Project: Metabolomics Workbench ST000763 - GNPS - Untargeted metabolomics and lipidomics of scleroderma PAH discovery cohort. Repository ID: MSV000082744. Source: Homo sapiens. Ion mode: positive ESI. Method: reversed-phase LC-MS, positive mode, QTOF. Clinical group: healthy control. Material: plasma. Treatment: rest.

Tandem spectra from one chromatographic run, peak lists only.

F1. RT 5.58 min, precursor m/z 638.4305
638.427 999
621.306 515
88.113 178
509.185 101
565.249 85
453.121 36
551.335 23
335.174 21

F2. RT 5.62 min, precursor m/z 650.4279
650.433 999
100.114 156
495.267 28
551.334 20
184.074 17
184.087 17

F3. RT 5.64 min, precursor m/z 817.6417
730.537 999
219.173 324
184.072 191
688.396 142
744.456 131
759.572 103
364.189 65
179.106 61
800.520 55
632.324 46

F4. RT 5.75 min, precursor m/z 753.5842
753.576 999
184.073 273
725.561 81
726.562 76
703.572 67
704.581 36
667.484 32
542.493 22
694.453 18
570.458 16
666.472 16
543.493 14
620.476 13
185.080 12
744.465 12

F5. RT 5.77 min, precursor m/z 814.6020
756.553 999
814.601 226
184.073 135

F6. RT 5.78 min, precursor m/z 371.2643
371.265 999
362.256 423
162.947 210
264.269 184
222.021 76
184.079 37
362.764 33
118.919 30
104.106 30
294.204 30
239.141 24
354.349 20
332.718 19

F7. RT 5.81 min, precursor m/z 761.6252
703.573 999
184.073 254
761.618 206

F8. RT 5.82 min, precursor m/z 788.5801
788.569 999
647.501 179
184.073 136
603.531 56
730.531 38

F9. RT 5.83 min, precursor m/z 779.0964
719.459 999
595.467 722
756.525 705
184.075 686
596.461 483
720.450 312
758.560 252
705.582 186
757.541 156
146.980 85
185.074 63
720.467 62

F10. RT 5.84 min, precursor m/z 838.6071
780.551 999
838.605 221
184.073 112

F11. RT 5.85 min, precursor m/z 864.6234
806.567 999
864.620 247
184.073 106

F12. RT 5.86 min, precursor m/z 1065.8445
703.573 999
725.550 666
1065.842 478
184.072 189
542.495 89
666.494 62
782.559 52
783.540 44
666.460 43

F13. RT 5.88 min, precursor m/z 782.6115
184.072 999
780.069 163
125.000 98
520.339 81
502.328 50
184.961 41
86.098 41

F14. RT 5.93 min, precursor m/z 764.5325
623.502 999
706.536 614
184.073 345
337.273 92
579.531 72

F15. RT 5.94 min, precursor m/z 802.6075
744.553 999
619.468 235
743.460 208
184.073 169
219.174 82
502.331 65
503.331 42

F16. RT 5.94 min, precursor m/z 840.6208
782.569 999
840.614 286
184.074 121

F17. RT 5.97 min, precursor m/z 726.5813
667.485 999
543.493 558
666.484 114
585.488 97
542.488 86

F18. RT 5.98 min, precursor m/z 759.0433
184.073 999
751.571 257
185.077 233
759.048 160
186.077 81
692.494 60
568.503 53
735.586 42
583.461 40

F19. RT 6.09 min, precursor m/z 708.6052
708.597 999
184.073 224
185.077 113
186.078 81
187.079 9

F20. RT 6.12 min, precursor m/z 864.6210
806.567 999
864.620 181
184.073 101

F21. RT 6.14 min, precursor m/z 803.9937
783.570 999
782.566 748
184.072 627
784.576 428
621.487 98
745.473 88
185.076 77

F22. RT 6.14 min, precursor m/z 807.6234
184.072 999
185.075 404
804.990 124
125.000 78

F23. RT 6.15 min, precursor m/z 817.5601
759.569 999
184.072 464
806.566 260
807.559 67
783.577 65
782.573 58
758.576 54
717.601 53
784.581 46
185.075 45

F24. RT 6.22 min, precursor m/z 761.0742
184.073 999
185.076 306
186.078 127
125.000 51

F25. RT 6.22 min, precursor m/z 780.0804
759.570 999
758.569 561
760.576 455
184.073 366
721.478 181
597.483 117
185.076 42

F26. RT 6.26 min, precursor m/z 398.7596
319.194 999
398.762 408
295.194 81

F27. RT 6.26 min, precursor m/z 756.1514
184.073 999
185.078 58
125.002 41

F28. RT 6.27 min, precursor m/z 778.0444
778.041 999
502.328 104
478.329 86
649.925 37
503.328 34
575.503 29
479.327 22
649.419 21
576.504 20
184.073 15
737.438 14
490.797 13
637.929 12
775.544 11
758.567 10
443.257 10
664.261 10
665.259 7
759.567 7
664.282 5
748.498 5

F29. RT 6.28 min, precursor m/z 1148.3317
780.549 999
758.562 822
1148.335 409
721.479 74
597.483 55
184.075 53

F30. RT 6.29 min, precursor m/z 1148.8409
780.544 999
758.569 656
1148.836 631
781.555 444
759.570 343
184.072 88
721.479 71
722.480 53
